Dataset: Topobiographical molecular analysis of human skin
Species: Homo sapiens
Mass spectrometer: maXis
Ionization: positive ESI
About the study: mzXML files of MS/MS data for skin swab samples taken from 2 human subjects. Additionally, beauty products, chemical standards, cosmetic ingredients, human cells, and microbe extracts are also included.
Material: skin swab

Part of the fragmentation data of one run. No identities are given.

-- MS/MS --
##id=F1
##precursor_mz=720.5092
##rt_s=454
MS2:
116.080,317
133.087,412
157.121,460
184.073,333
209.158,428
223.160,380
236.212,349
283.260,365
284.292,349
285.273,682
311.299,365
328.221,349
337.107,793
365.136,380
389.918,317
434.239,317
463.262,317
489.332,365
503.881,349
509.354,380
533.339,317
590.434,349
592.373,365
608.757,317
654.016,444
657.233,476
659.377,317
692.432,349
709.979,333
711.447,317
716.974,317
717.500,999
717.544,396
717.986,618
718.432,396
718.490,650

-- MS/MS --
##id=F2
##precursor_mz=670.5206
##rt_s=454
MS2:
133.086,63
177.113,54
199.130,29
221.138,42
263.149,22
265.161,25
283.263,999
284.267,195
415.344,22
589.428,271
590.434,83
591.437,24
653.481,260
654.488,83
655.495,23

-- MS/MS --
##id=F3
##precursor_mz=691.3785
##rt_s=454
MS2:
109.102,114
142.941,223
143.936,114
167.173,119
177.111,163
179.132,114
234.199,119
239.090,178
241.160,109
249.175,109
254.152,129
264.254,119
265.101,163
269.284,119
283.113,237
283.265,262
287.144,193
311.298,183
313.204,119
317.153,139
339.727,129
358.338,188
411.337,129
475.265,153
500.291,114
567.376,173
571.417,999
572.423,767
590.430,252
591.429,124
611.424,124
680.985,124
683.970,114
684.451,114
687.542,119
689.488,351

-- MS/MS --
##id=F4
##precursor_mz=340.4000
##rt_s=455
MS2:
105.032,311
135.113,426
139.106,344
163.078,999
241.222,311
257.249,393
293.122,328
303.125,311
303.315,311
338.106,802

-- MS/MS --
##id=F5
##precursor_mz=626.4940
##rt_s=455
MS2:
110.103,43
117.095,41
124.081,48
133.085,104
137.099,41
177.073,41
178.121,41
221.143,67
226.179,39
232.126,39
235.195,37
239.074,37
282.973,39
283.173,43
283.264,999
284.266,218
284.936,37
285.272,63
320.170,39
361.275,39
369.908,58
395.228,41
395.366,39
401.270,39
415.342,78
424.759,39
429.393,37
545.396,160
596.901,50
609.455,334
609.548,41
610.460,102
611.470,60
612.480,48
621.866,41
624.464,50

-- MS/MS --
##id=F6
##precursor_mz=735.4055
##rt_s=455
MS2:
142.937,149
173.155,299
175.132,337
177.117,175
195.134,149
200.103,143
215.990,143
231.194,214
233.171,266
239.087,305
263.240,143
300.190,169
309.128,234
309.280,299
310.290,156
331.188,357
347.256,169
365.140,175
369.261,169
377.271,149
392.281,169
420.337,149
472.257,143
555.297,149
571.419,169
615.446,636
616.447,999
617.451,260
633.461,175
634.459,402
635.462,221
636.454,169
655.498,188
694.417,156
719.494,201
733.421,169

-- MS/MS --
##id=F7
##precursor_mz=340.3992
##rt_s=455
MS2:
105.035,923
109.102,266
157.124,253
163.078,999
164.077,240
208.868,253
213.180,316
280.151,240
316.934,329
325.310,266
338.106,341

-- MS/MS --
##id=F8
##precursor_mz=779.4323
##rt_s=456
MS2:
89.010,117
133.083,134
155.070,111
181.983,123
193.115,111
195.059,129
237.077,210
239.077,117
256.984,140
259.102,117
309.132,210
311.298,105
316.184,111
365.139,129
371.218,117
429.958,158
444.273,129
525.292,111
614.747,111
615.439,152
616.459,117
633.251,111
648.137,111
659.471,999
660.476,403
661.475,374
677.489,158
678.485,316
679.484,187
680.484,158
691.376,140
699.507,169
699.564,129
769.486,146
776.462,111
777.393,111

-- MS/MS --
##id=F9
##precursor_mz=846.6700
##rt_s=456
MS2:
147.109,487
173.152,999
174.154,538
231.136,563
231.192,896
233.179,563
246.177,487
283.263,666
289.243,717
291.216,512
292.221,538
295.250,614
311.292,487
312.304,487
347.274,512
349.261,487
483.369,614
564.976,512
675.974,512
676.015,487
678.463,359
709.010,512
721.514,359
766.546,563
779.430,743
788.189,538
807.997,640
829.617,563
830.615,589
833.767,512
841.588,359
843.583,999
844.092,384

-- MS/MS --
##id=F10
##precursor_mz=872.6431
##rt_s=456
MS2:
107.089,32
111.078,32
133.088,29
175.134,37
177.116,34
198.156,39
209.184,39
221.133,31
229.079,31
283.298,37
309.279,699
310.282,109
311.284,49
412.971,34
453.311,39
463.211,34
485.290,32
485.392,27
518.970,32
521.986,41
529.361,27
599.848,39
661.476,32
666.348,31
717.458,32
735.388,63
738.301,34
832.643,32
855.612,53
856.592,24
868.478,51
869.480,73
869.538,34
870.039,37
870.479,24
872.630,999

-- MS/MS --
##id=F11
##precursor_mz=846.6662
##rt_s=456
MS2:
94.072,109
99.081,100
100.085,100
115.114,238
155.038,109
159.147,186
173.152,999
174.158,171
193.162,109
217.185,119
231.198,514
232.199,262
263.179,105
281.243,100
283.262,171
289.239,309
333.098,114
347.275,133
348.278,100
368.197,100
407.299,100
466.185,100
466.352,114
487.228,100
505.335,119
596.341,105
667.364,105
721.499,186
765.529,243
766.535,157
829.631,109
830.628,176
833.021,109
840.498,119
843.578,181
844.587,133

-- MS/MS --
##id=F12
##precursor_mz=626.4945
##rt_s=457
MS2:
133.086,81
141.161,89
146.095,102
158.969,77
159.121,110
163.083,85
175.111,77
177.112,69
178.171,81
181.123,77
189.039,81
221.136,154
221.169,97
255.161,81
278.234,77
283.114,114
283.263,999
284.268,235
297.088,85
297.237,77
312.750,102
328.185,81
344.319,81
346.192,85
353.223,81
365.133,77
371.229,126
387.182,89
423.248,89
466.318,85
494.801,102
569.322,77
609.454,268
614.954,97
623.943,89
624.894,97

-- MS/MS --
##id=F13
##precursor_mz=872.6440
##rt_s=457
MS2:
95.048,126
161.061,116
175.079,97
207.102,97
223.131,111
283.263,82
284.265,107
299.202,102
309.241,92
309.279,999
310.281,291
311.286,73
317.164,179
327.192,102
350.247,92
365.144,102
366.142,107
374.273,92
401.139,107
407.298,97
411.002,97
485.365,107
525.905,92
529.276,102
529.337,78
660.408,107
682.092,107
698.541,97
717.383,92
735.894,92
749.543,73
763.497,102
855.601,199
868.467,73
869.480,131
869.534,111

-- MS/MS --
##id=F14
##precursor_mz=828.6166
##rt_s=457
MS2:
107.083,71
109.104,54
115.113,98
135.098,54
159.144,54
163.144,51
173.153,485
175.134,86
177.105,51
231.196,534
283.174,54
289.234,186
309.279,999
310.281,220
311.286,93
312.919,51
313.211,56
315.065,54
323.216,51
349.263,61
390.271,54
405.320,78
426.317,54
437.232,51
444.818,54
486.399,54
563.280,59
573.428,54
574.425,51
657.473,54
704.491,64
714.452,51
799.364,51
811.576,225
812.583,69
825.460,56

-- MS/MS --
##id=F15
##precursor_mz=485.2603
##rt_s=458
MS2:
106.079,294
109.104,279
114.058,338
122.069,397
135.109,323
142.938,705
143.938,323
177.171,323
179.111,323
195.124,426
213.113,294
229.155,338
236.059,338
257.246,294
263.214,470
265.247,514
267.320,352
269.169,323
301.204,294
303.025,294
315.234,382
329.180,338
345.246,338
356.260,294
362.270,485
425.333,338
441.225,999
441.336,441
442.226,631
446.213,323
447.312,309
469.356,426
482.372,705
483.305,397
483.362,352
483.466,367

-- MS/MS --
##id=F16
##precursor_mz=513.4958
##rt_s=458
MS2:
95.050,48
95.086,48
109.103,48
123.117,55
125.132,90
143.081,57
187.169,48
188.976,50
191.184,52
221.228,52
222.227,52
239.237,999
240.239,172
242.059,46
249.085,48
257.140,50
257.248,676
258.250,254
259.251,50
268.104,61
275.260,168
276.261,71
277.273,50
303.200,46
347.212,59
355.254,46
361.230,69
377.310,48
381.277,120
397.266,71
452.110,50
455.310,92
475.312,48
476.154,46
510.345,97
511.340,157

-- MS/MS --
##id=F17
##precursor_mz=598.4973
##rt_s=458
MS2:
133.086,204
135.121,147
142.119,86
145.104,110
147.111,90
167.081,86
195.123,90
195.173,90
216.025,82
223.238,82
244.130,90
244.167,82
246.216,114
266.180,86
298.237,90
301.211,318
302.215,118
309.192,147
327.199,114
343.318,126
353.238,86
371.224,212
373.231,94
377.186,86
397.345,102
480.267,86
493.422,151
511.861,82
538.437,110
553.368,82
575.448,126
581.461,999
582.466,355
583.474,98
592.905,82
596.385,171

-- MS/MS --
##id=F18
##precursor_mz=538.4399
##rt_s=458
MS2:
93.066,34
96.115,36
99.045,41
117.089,42
120.094,36
123.042,36
133.095,37
134.090,34
135.079,34
141.977,34
152.995,41
162.982,39
187.158,36
191.002,36
227.137,37
239.234,37
252.940,39
269.016,36
271.228,36
283.177,59
283.263,999
283.321,68
284.095,37
284.267,281
338.179,42
439.229,39
465.312,46
473.189,66
520.656,37
521.406,312
522.406,107
523.410,81
524.418,39
535.368,73
536.346,44
538.435,192

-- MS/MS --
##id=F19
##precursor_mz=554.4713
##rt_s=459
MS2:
97.098,60
125.135,60
133.054,52
133.087,263
134.090,52
165.057,78
177.112,180
183.213,57
201.125,57
212.240,60
221.139,120
222.146,60
227.167,55
239.148,63
251.204,52
256.274,60
263.162,57
265.165,57
278.227,63
293.099,55
299.297,164
300.291,97
327.199,230
343.323,97
344.324,83
373.100,65
388.251,78
413.339,70
437.207,63
493.412,78
512.299,60
522.123,55
537.346,57
537.437,999
538.442,415
539.451,177

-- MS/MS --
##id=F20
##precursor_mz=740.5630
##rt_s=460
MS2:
95.089,76
101.099,76
109.069,111
117.093,107
123.113,91
136.126,99
141.121,80
173.125,76
173.154,187
174.159,76
206.127,111
214.156,99
231.195,114
233.175,103
261.205,76
272.192,95
290.233,84
291.221,103
291.722,76
298.738,160
309.281,999
310.285,267
328.747,80
349.255,76
352.879,80
357.277,80
365.131,76
397.317,88
413.286,76
452.786,84
552.311,91
700.828,80
723.524,362
724.531,153
730.945,80
738.479,114

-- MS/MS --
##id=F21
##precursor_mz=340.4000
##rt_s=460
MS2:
105.035,735
111.042,323
129.062,426
129.145,323
163.076,999
165.156,279
271.042,323
323.251,309
323.305,294
338.108,602

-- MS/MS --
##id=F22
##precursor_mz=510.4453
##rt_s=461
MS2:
97.110,22
107.087,22
113.132,28
119.086,24
125.135,29
127.145,23
133.086,96
157.084,22
161.126,22
163.116,22
177.114,86
191.110,53
195.115,30
211.242,47
221.139,48
239.150,37
261.215,22
265.161,25
283.177,264
284.182,30
295.684,21
299.294,135
300.298,38
343.325,35
397.263,28
405.360,37
449.382,22
449.792,44
487.811,33
493.408,999
494.412,292
495.414,82
510.438,316

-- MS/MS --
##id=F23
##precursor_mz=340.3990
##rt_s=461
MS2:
101.061,122
105.035,305
105.070,175
106.073,175
129.055,137
163.076,999
181.991,168
193.162,145
213.023,152
290.290,145
298.309,152
301.144,114
321.315,244
338.107,435
338.365,152

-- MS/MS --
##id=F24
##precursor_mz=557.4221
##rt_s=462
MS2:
119.076,397
124.052,269
133.086,320
134.087,282
155.097,320
178.112,269
209.158,282
223.062,922
225.053,282
241.101,282
261.710,359
265.159,269
285.006,487
287.004,423
299.065,563
300.069,295
313.274,256
356.067,372
359.030,320
371.103,756
372.101,999
373.102,384
410.289,359
495.796,282
521.341,243
539.388,307
547.891,307
548.799,269
548.902,487
549.399,820
549.906,487
551.381,448
551.872,256
555.370,256
555.420,384

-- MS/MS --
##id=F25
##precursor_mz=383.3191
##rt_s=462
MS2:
119.083,292
123.093,307
140.979,292
145.102,246
183.141,323
191.177,292
227.125,292
250.178,292
381.209,999
381.269,277

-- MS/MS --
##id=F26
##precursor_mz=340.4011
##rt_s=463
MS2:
105.035,388
137.025,259
141.168,447
163.076,999
163.149,247
164.082,235
271.061,247
313.211,235
338.103,482
338.288,223

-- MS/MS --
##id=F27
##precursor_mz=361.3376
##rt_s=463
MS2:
105.034,86
106.038,120
115.077,69
133.087,165
149.022,47
151.098,400
163.076,999
164.078,91
165.192,56
285.037,52
326.279,52
343.276,49

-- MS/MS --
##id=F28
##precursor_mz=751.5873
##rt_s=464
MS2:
117.092,611
133.088,305
137.097,264
173.150,860
177.116,305
227.200,319
231.194,291
243.140,333
251.134,264
271.228,277
283.265,305
311.292,277
312.297,319
325.213,264
337.105,305
339.291,277
365.134,999
369.128,277
373.269,305
401.210,291
437.299,430
444.319,264
465.335,319
497.391,264
498.176,264
541.224,264
593.689,305
685.039,277
697.296,305
703.499,264
712.843,291
748.029,375
748.568,277
748.647,375
749.494,541
749.535,444

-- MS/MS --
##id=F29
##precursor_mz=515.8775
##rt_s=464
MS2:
123.081,107
133.085,163
135.112,112
141.107,103
159.897,121
167.070,112
177.122,126
193.162,121
243.123,121
243.161,131
254.144,121
313.272,159
333.196,168
377.201,103
384.244,126
392.739,206
395.231,107
395.724,149
397.289,103
404.234,107
415.285,112
450.315,135
492.742,112
496.363,145
504.873,999
505.376,980
505.868,248
506.381,107
506.889,103
507.349,248
507.855,206
508.355,191
508.847,103
513.385,845
513.885,649
514.305,145

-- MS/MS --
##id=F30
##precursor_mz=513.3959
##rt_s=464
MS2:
107.083,100
115.052,119
151.073,123
164.151,123
177.114,109
202.130,123
208.147,100
233.187,119
243.122,146
245.143,100
252.169,105
284.312,123
320.188,100
341.775,123
363.759,132
363.795,137
377.208,128
384.241,192
393.258,123
393.734,105
397.270,182
398.276,210
401.362,109
419.445,141
455.310,141
491.811,146
496.354,182
503.701,105
504.876,999
504.935,114
505.375,712
505.879,666
506.231,132
507.355,534
507.854,182
511.342,265

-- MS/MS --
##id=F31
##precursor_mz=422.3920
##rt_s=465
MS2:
95.085,127
109.065,132
109.100,105
133.086,408
141.071,121
145.066,138
177.110,171
188.013,132
195.125,513
196.124,99
211.236,110
219.172,110
223.119,199
224.115,116
227.176,110
247.040,110
255.069,127
299.299,232
337.116,121
339.181,105
339.217,83
341.301,121
359.174,105
380.300,99
381.196,132
381.298,265
382.207,110
405.356,999
406.362,348
407.365,88

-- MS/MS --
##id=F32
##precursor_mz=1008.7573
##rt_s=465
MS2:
109.100,658
123.115,526
267.157,605
345.057,579
425.394,552
430.296,552
442.280,658
513.358,342
523.353,999
524.345,342
535.391,421
564.460,552
576.455,552
581.367,500
624.263,500
639.430,579
726.414,473
742.412,552
744.575,526
856.452,500
981.822,500
991.736,500
992.729,710
993.274,605
1004.744,473
1005.529,368
1005.651,394
1005.749,552
1006.689,368
1006.735,394

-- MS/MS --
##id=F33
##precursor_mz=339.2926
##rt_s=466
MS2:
105.033,24
107.971,30
119.980,30
125.963,25
142.995,24
153.132,29
163.078,30
185.010,26
202.026,24
203.030,24
217.125,24
239.234,24
325.317,24
337.104,353
339.288,999

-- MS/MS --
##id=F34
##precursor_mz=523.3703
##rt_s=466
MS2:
102.061,216
105.074,176
108.087,168
111.082,168
119.089,272
123.084,184
131.091,168
149.131,160
153.123,176
182.096,176
186.137,200
205.129,192
205.930,152
209.077,344
211.096,455
216.098,168
257.249,192
279.196,168
283.130,160
283.179,256
285.280,240
309.278,999
310.283,256
313.309,192
315.295,264
339.265,192
373.333,184
392.745,176
413.222,168
443.322,168
456.343,160
463.116,184
507.421,208
520.308,192
521.212,392
521.348,991

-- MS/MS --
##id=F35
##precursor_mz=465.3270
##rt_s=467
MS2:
133.089,281
140.988,312
155.092,344
177.108,515
199.123,375
210.122,375
225.155,297
243.158,390
260.967,297
285.248,312
336.178,999
337.181,406
339.214,250
340.212,250
340.695,312
351.197,312
354.182,250
380.828,328
384.901,312
407.327,890
408.328,437
409.331,312
410.398,312
427.243,234
427.322,312
432.340,312
440.181,266
445.334,312
463.358,344

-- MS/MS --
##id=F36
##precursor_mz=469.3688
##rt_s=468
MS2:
102.067,69
133.085,219
161.121,72
199.123,91
215.129,181
232.132,87
234.178,75
243.146,81
254.140,84
255.218,84
265.163,75
313.308,81
340.209,181
340.709,81
342.775,72
348.721,81
351.205,331
351.699,128
357.724,109
407.328,91
411.357,75
427.308,131
429.327,72
460.846,999
461.346,437
461.852,250
462.355,122
463.327,908
463.726,69
463.825,412
464.949,72
466.318,128
467.190,72
467.314,87
467.358,337
469.363,827

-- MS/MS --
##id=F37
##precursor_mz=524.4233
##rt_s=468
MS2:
97.106,281
105.072,247
107.086,236
131.120,269
133.091,247
135.119,314
143.104,247
144.105,269
177.116,460
191.145,269
205.109,258
207.207,224
230.104,314
230.191,213
237.046,247
237.218,213
255.148,224
257.245,213
283.171,337
285.273,247
297.281,224
311.161,247
313.285,213
329.302,224
369.304,236
414.314,236
479.389,741
480.392,303
507.434,168
508.387,213
520.937,247
521.217,348
521.357,527
522.331,168
524.418,999

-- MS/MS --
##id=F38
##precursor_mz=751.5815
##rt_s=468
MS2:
115.114,61
116.112,36
134.087,43
137.064,47
173.152,158
177.111,63
199.159,36
231.198,68
233.172,68
271.867,48
278.725,41
282.936,52
292.222,38
295.226,39
298.735,61
309.277,39
319.193,36
349.254,36
369.270,39
392.237,45
408.372,41
431.257,48
452.833,36
462.287,39
468.346,39
475.317,41
494.341,45
509.350,36
530.227,38
737.522,41
743.054,57
749.533,47
751.572,999

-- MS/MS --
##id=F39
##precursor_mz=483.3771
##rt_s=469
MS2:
123.080,111
141.111,192
143.102,94
163.073,94
174.963,86
195.120,172
206.110,82
211.112,86
239.235,86
285.271,61
327.177,98
405.348,74
435.370,53
450.294,111
464.398,57
480.356,61
480.405,82
481.365,696
483.371,999

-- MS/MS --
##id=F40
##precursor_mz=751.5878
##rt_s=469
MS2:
102.097,360
115.073,393
115.114,491
117.093,835
133.113,344
173.155,770
175.133,999
233.173,475
243.168,344
275.066,360
283.271,393
301.221,360
357.788,360
366.128,377
369.274,360
387.262,426
411.349,393
425.365,377
596.337,344
601.431,344
733.555,491
742.065,426
743.080,541
743.562,508
744.797,491
749.401,377
749.486,606
